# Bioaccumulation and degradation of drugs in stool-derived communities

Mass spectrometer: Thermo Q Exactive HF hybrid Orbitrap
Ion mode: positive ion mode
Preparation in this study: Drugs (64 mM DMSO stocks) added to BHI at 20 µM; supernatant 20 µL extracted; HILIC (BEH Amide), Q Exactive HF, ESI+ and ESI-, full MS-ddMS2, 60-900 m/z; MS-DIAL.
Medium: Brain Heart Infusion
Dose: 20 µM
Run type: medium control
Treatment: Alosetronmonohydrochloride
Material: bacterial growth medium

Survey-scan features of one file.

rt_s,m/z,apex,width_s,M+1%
25,235.087,7.2e5,1,-
25,208.097,7.1e5,2,-
25,343.223,6.7e5,2,-
25,116.107,6.6e5,2,-
25,206.081,6.1e5,2,-
25,172.133,6.0e5,2,-
25,237.160,5.8e5,1,-
25,222.112,5.5e5,3,-
25,139.999,5.4e5,6,-
25,208.133,5.3e5,2,-
25,148.076,5.3e5,3,-
25,244.191,5.1e5,4,-
25,183.102,5.1e5,4,-
25,213.102,4.8e5,4,-
25,257.128,4.7e5,2,-
25,384.213,4.7e5,2,-
25,179.081,4.6e5,3,-
25,269.150,4.6e5,3,-
25,115.076,4.4e5,2,-
25,200.164,4.2e5,5,-
25,95.086,4.2e5,4,-
25,169.086,4.0e5,3,-
25,187.087,4.0e5,3,-
25,262.155,3.9e5,1,-
25,115.123,3.9e5,3,-
25,405.321,3.6e5,1,-
25,154.123,3.6e5,3,-
26,231.112,3.9e6,2,-
26,88.112,3.7e6,20,-
26,116.144,3.0e6,2,-
26,90.055,3.0e6,57,-
26,213.160,2.7e6,1,-
26,210.113,2.7e6,6,-
26,110.522,2.7e6,2,-
26,326.920,2.7e6,3,-
26,224.012,2.4e6,6,-
26,207.113,2.2e6,2,-
26,433.819,2.0e6,1,-
26,138.055,1.9e6,7,-
26,193.134,1.9e6,2,-
26,359.819,1.9e6,2,-
26,178.086,1.7e6,2,-
26,356.254,1.7e6,1,-
26,274.274,1.6e6,1,-
26,354.111,1.6e6,1,-
26,261.160,1.6e6,2,26
26,285.893,1.6e6,2,-
26,120.045,1.5e6,4,-
26,253.155,1.4e6,2,-
26,342.181,1.4e6,1,-
26,196.133,1.3e6,3,-
26,169.977,1.3e6,6,-
26,168.102,1.3e6,7,-
26,453.307,1.2e6,2,-
26,246.862,1.1e6,2,-
26,120.081,1.1e6,12,-
26,209.128,1.1e6,10,-
26,196.097,1.1e6,9,-
26,136.076,1.1e6,4,-
26,140.071,1.1e6,2,-
26,301.212,1.0e6,2,-
26,88.076,1.0e6,6,-
26,405.824,1.0e6,2,-
26,354.239,9.1e5,2,-
26,190.086,9.0e5,2,-
26,122.060,8.9e5,3,-
26,109.522,8.6e5,2,-
26,83.061,8.5e5,2,-
26,327.918,8.5e5,4,-
26,332.911,8.4e5,3,-
26,202.144,8.3e5,1,-
26,65.006,8.2e5,2,-
26,350.100,8.2e5,1,-
26,247.144,7.6e5,2,-
26,212.141,7.4e5,1,-
26,219.174,7.4e5,1,-
26,505.749,7.3e5,2,-
26,407.824,7.3e5,1,-
26,200.107,7.1e5,1,-
26,176.071,7.0e5,2,-
26,177.102,6.8e5,3,-
26,205.017,6.4e5,2,-
26,252.170,6.3e5,2,-
26,170.081,6.3e5,9,-
26,318.792,6.0e5,2,-
26,307.900,5.5e5,3,-
26,160.097,5.4e5,2,-
26,107.518,5.4e5,2,-
26,233.128,5.4e5,2,-
26,189.102,5.0e5,3,-
26,286.892,5.0e5,4,-
26,196.048,5.0e5,2,-
26,186.091,4.9e5,2,-
26,173.092,4.7e5,2,-
26,162.091,4.5e5,2,-
26,234.112,4.5e5,3,-
26,169.134,4.4e5,4,-
26,252.123,4.1e5,2,-
26,92.037,4.1e5,12,-
26,246.112,4.0e5,2,-
26,283.165,4.0e5,3,-
26,129.055,4.0e5,1,-
26,111.522,3.8e5,3,-
26,249.123,3.7e5,3,-
26,253.118,3.6e5,3,-
26,80.050,3.5e5,2,-
26,386.080,2.7e6,4,18
26,158.081,1.6e6,9,-
26,532.010,9.1e5,1,-
26,61.281,8.4e5,2,-
26,303.904,8.3e5,2,-
26,146.081,7.7e5,3,-
26,427.106,6.6e5,3,-
26,175.087,5.6e5,3,-
26,61.282,5.5e5,1,-
26,246.126,4.6e5,2,-
26,106.050,4.5e5,12,-
26,161.071,3.9e5,2,-
26,125.071,4.4e6,4,-
26,183.113,3.3e6,7,12
26,127.087,6.1e5,4,-
26,306.121,5.6e5,2,-
26,169.061,5.5e5,2,-
26,174.076,4.7e5,3,-
26,130.065,4.3e5,2,-
26,107.033,3.7e5,3,-
26,537.535,3.6e5,7,-
26,91.022,3.4e5,3,-
27,114.092,4.7e6,2,7
27,370.052,2.1e6,4,14
27,133.076,1.6e6,2,-
27,192.113,1.1e6,3,-
27,160.076,6.8e5,4,-
27,311.196,6.3e5,3,-
27,126.055,5.2e5,6,-
27,326.047,5.1e5,3,-
27,515.982,4.7e5,2,-
27,334.155,3.7e5,2,-
27,220.144,2.7e6,3,-
27,188.093,2.2e6,3,-
27,124.076,1.6e6,4,-
27,108.081,1.5e6,2,-
27,300.171,1.1e6,3,-
27,286.155,7.4e5,4,-
27,268.051,5.7e5,3,-
27,327.030,4.1e5,2,-
27,410.171,3.4e5,4,-
28,122.097,4.5e6,4,8
28,151.087,1.8e6,7,-
28,140.107,7.6e5,4,-
28,309.134,5.8e5,2,-
28,427.062,5.4e5,3,-
28,283.022,5.0e5,4,-
28,318.887,4.3e5,4,-
28,360.023,3.8e5,2,-
28,190.119,3.6e5,7,-
28,128.071,2.6e6,9,-
28,385.926,2.2e6,4,14
28,233.103,1.4e6,6,-
28,61.040,1.2e6,9,-
28,379.106,1.1e6,5,-
28,201.991,1.0e6,6,-
28,192.102,8.8e5,10,-
28,215.139,4.9e5,7,-
28,163.070,4.4e5,6,-
28,379.963,4.1e5,2,-
28,167.090,4.0e5,10,-
28,383.930,3.6e5,2,-
28,70.066,3.6e5,7,-
28,258.006,3.6e5,4,-
28,281.022,3.2e6,5,-
28,239.995,3.0e6,5,-
28,255.076,2.8e6,2,-
28,201.123,8.1e5,2,-
28,198.124,7.7e5,7,-
28,147.092,5.1e5,2,-
28,336.084,4.3e5,7,-
28,241.996,3.5e5,4,-
29,228.123,8.1e5,4,-
29,239.011,5.7e5,4,-
29,384.347,5.4e5,7,-
29,367.106,5.1e5,6,-
29,680.480,4.6e5,7,-
29,276.123,3.8e5,2,-
29,565.567,3.6e5,6,-
29,354.239,1.1e6,3,25
29,315.192,1.1e6,3,-
29,230.175,7.6e5,2,-
29,64.016,5.4e5,7,-
30,216.160,8.2e5,2,-
30,327.191,7.8e5,3,-
30,442.984,6.0e5,3,-
30,111.985,3.4e5,3,-
30,155.974,1.9e6,2,-
30,301.176,1.9e6,2,-
30,303.043,1.1e6,2,-
30,199.001,1.1e6,3,-
30,110.522,8.8e5,6,-
30,173.985,6.8e5,3,-
30,407.946,6.0e5,2,-
30,342.931,5.8e5,2,-
30,156.066,5.4e5,6,-
30,158.154,5.4e5,6,-
30,262.108,3.8e5,4,-
30,340.223,9.7e5,3,-
30,264.160,7.8e5,2,-
30,297.053,7.3e5,6,-
30,112.018,6.4e5,4,-
30,214.144,4.2e5,4,-
31,164.071,2.9e6,7,9
31,86.060,1.5e6,3,-
31,133.105,9.9e5,14,-
31,207.124,5.9e5,5,-
31,114.092,4.6e6,3,-
31,162.066,4.6e6,6,-
31,257.186,4.3e6,3,16
31,116.071,2.2e6,14,-
31,144.102,2.2e6,5,-
31,271.202,2.2e6,3,17
31,121.076,2.0e6,5,-
31,194.154,1.8e6,86,-
31,111.020,1.6e6,6,-
31,166.097,1.3e6,3,-
31,215.085,1.2e6,7,-
31,326.207,8.5e5,2,-
31,206.129,8.2e5,6,-
31,104.071,6.7e5,14,-
31,267.134,6.0e5,4,-
31,150.058,5.4e5,14,-
31,305.186,4.3e5,4,-
31,156.138,3.4e5,3,-
32,60.045,4.6e6,6,-
32,356.254,4.0e6,3,17
32,124.087,3.7e6,13,7
32,326.080,2.3e6,6,15
32,185.128,2.1e6,4,11
32,231.116,1.9e6,8,-
32,236.128,1.8e6,4,15
32,188.074,1.4e6,7,-
32,239.139,1.4e6,3,-
32,275.139,1.3e6,4,21
32,398.229,1.3e6,2,23
32,158.118,1.0e6,8,-
32,291.170,9.1e5,3,-
32,390.239,7.9e5,2,-
32,287.160,6.9e5,4,-
32,226.107,6.7e5,4,-
32,265.155,6.3e5,3,-
32,289.176,4.7e5,2,-
32,444.216,4.3e5,2,-
32,99.014,4.2e5,2,-
32,303.010,4.2e5,2,-
32,105.954,4.1e5,6,-
32,321.181,4.0e5,4,-
32,218.154,3.9e5,6,-
32,373.962,3.8e5,3,-
32,313.176,3.8e5,3,-
32,335.197,3.6e5,4,-
32,188.128,2.3e6,3,-
32,111.056,1.9e6,5,-
32,452.183,1.3e6,2,23
32,98.060,1.2e6,5,-
32,342.239,1.1e6,3,-
32,312.064,1.0e6,2,-
32,310.048,9.9e5,2,-
32,300.134,7.4e5,3,-
32,343.223,7.3e5,2,-
32,324.192,6.8e5,3,-
32,279.170,6.7e5,3,-
32,212.128,6.3e5,3,-
32,136.062,3.5e5,6,-
32,289.157,3.4e5,3,-
32,169.097,3.1e6,3,-
32,285.144,1.9e6,3,-
32,227.011,1.6e6,2,-
32,112.076,1.5e6,5,-
32,171.113,9.3e5,3,-
32,116.082,6.3e5,3,-
32,223.108,5.4e5,3,-
32,360.180,4.6e5,2,-
33,384.213,4.3e6,3,28
33,167.082,2.3e6,2,-
33,97.040,2.2e6,4,-
33,152.034,2.0e6,2,-
33,199.087,2.0e6,7,24
33,169.061,1.8e6,2,-
33,230.139,1.6e6,4,-
33,225.123,7.4e5,6,-
33,299.160,7.4e5,4,-
33,233.988,7.2e5,2,-
33,273.144,6.4e5,4,-
33,475.258,4.9e5,3,-
33,437.276,4.9e5,2,-
33,241.118,4.2e5,8,-
33,222.112,4.1e5,5,-
33,311.160,4.0e5,3,-
33,329.207,3.7e5,2,-
33,301.212,1.9e6,2,-
33,194.129,1.3e6,7,-
33,172.097,1.3e6,5,-
33,241.027,1.2e6,2,-
33,258.146,1.0e6,4,-
33,402.075,8.9e5,2,-
33,198.113,8.4e5,3,-
33,406.195,8.2e5,2,-
33,398.265,8.2e5,2,-
33,126.091,7.1e5,11,-
33,439.291,5.9e5,2,-
33,194.081,5.2e5,2,-
33,224.092,4.3e5,3,-
33,207.088,3.8e5,2,-
33,280.127,3.7e5,2,-
33,277.155,3.7e5,3,-
33,174.113,3.6e5,2,-
34,117.006,4.2e6,2,-
34,128.514,4.2e6,1,-
34,252.123,4.2e6,4,-
34,196.957,3.7e6,3,-
34,217.977,3.4e6,3,-
34,175.983,2.9e6,3,-
34,319.186,2.3e6,4,-
34,199.144,1.2e6,3,-
34,176.951,1.1e6,3,-
34,243.170,9.6e5,4,-
34,218.975,9.5e5,2,-
34,180.942,9.0e5,1,-
34,232.064,8.1e5,3,-
34,269.186,6.9e5,2,-
34,180.113,5.7e5,4,-
34,239.149,5.3e5,2,-
34,344.227,4.9e5,2,-
34,307.119,4.4e5,4,-
34,126.494,4.0e6,3,-
34,147.007,3.2e6,3,-
34,158.063,2.4e6,6,-
34,134.956,2.1e6,6,-
34,273.181,2.1e6,9,-
34,439.062,1.2e6,2,-
34,150.951,6.3e5,1,-
34,365.903,3.4e6,3,-
34,324.876,1.8e6,5,-
34,212.092,1.5e6,5,-
34,152.107,1.2e6,3,-
34,182.081,8.8e5,5,-
35,178.090,4.5e6,3,-
35,402.890,3.2e6,3,-
35,164.074,1.1e6,2,-
35,81.004,1.8e6,6,-
35,165.501,2.7e6,3,-
35,81.014,2.7e6,3,-
35,246.931,1.7e6,3,-
35,274.184,1.2e6,2,-
36,254.965,4.4e6,6,-
36,62.990,3.2e6,6,-
36,221.973,2.7e6,8,-
36,62.019,4.3e6,6,-
36,145.986,3.8e6,2,-
36,294.993,2.5e6,2,-
37,63.007,2.5e6,5,-
37,81.004,2.1e6,3,-
37,115.050,2.0e6,2,-
37,65.994,1.8e6,6,-
37,161.027,1.3e6,5,-
37,101.003,3.8e6,4,-
37,143.990,2.8e6,3,-
37,255.963,2.1e6,6,-
38,146.060,2.7e6,5,-
38,453.307,1.9e6,7,-
38,124.076,4.3e6,11,-
38,274.184,1.4e6,4,-
38,81.024,1.1e6,6,-
38,162.077,3.2e6,5,-
38,223.968,1.5e6,8,-
39,154.086,4.2e6,8,-
39,305.171,3.8e6,5,-
39,160.097,2.5e6,2,-
39,168.102,2.0e6,5,-
39,259.165,1.6e6,10,-
39,157.000,1.6e6,1,-
39,292.103,1.2e6,5,-
39,184.116,7.7e5,5,-
39,186.076,2.3e6,4,-
39,204.123,2.1e6,4,-
39,176.951,1.2e6,5,-
39,186.112,1.1e6,3,-
40,273.950,3.6e6,4,-
40,174.113,1.7e6,4,-
40,108.001,1.0e6,4,-
40,339.137,3.0e6,3,-
40,104.071,1.6e6,4,-
40,439.062,1.2e6,3,-
40,170.081,1.2e6,3,-
40,336.166,1.2e6,6,-
40,219.142,7.4e5,4,-
40,138.091,3.8e6,9,-
40,117.006,2.8e6,5,-
40,361.048,1.4e6,2,-
40,301.118,1.1e6,4,-
40,402.074,5.8e5,2,-
40,147.092,5.3e5,7,-
